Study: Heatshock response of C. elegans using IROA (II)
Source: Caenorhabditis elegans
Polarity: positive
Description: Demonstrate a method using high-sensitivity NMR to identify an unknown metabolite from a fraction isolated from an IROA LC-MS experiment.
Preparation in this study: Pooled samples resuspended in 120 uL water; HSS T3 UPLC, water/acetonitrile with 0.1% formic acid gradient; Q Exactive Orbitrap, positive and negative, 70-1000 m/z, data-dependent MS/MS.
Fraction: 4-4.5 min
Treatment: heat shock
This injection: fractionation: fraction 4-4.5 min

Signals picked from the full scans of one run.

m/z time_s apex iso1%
136.0618 229 1.5e6 -
141.0784 229 1.4e6 -
237.2009 229 1.4e6 -
274.1240 229 1.2e6 -
273.1207 229 1.1e6 -
136.6223 229 1.0e6 -
241.1408 229 1.0e6 -
240.1367 229 9.6e5 -
112.6162 229 9.4e5 -
130.6022 229 9.0e5 -
238.1301 229 8.7e5 -
235.1199 229 8.3e5 -
237.1267 229 8.3e5 -
233.1133 229 8.2e5 -
136.1206 229 8.2e5 -
239.1334 229 7.4e5 -
350.2469 229 6.7e5 63
234.1167 229 5.8e5 -
108.1010 229 4.8e5 -
102.1278 230 4.1e6 8
236.1233 230 1.9e6 -
107.5994 230 9.0e5 -
245.2059 230 6.7e5 -
236.1757 230 2.4e6 -
249.2193 230 1.9e6 -
237.1790 230 1.6e6 -
248.2160 230 1.6e6 -
201.1790 230 1.3e6 -
182.0813 230 1.3e6 -
139.0506 230 1.2e6 -
208.2023 230 1.2e6 -
202.1821 230 1.2e6 -
315.1118 230 1.2e6 -
191.1113 230 1.1e6 -
203.1855 230 1.1e6 -
188.1216 230 1.0e6 -
280.2015 230 1.0e6 -
281.2080 230 8.4e5 -
125.1074 230 7.3e5 -
247.2126 230 7.3e5 -
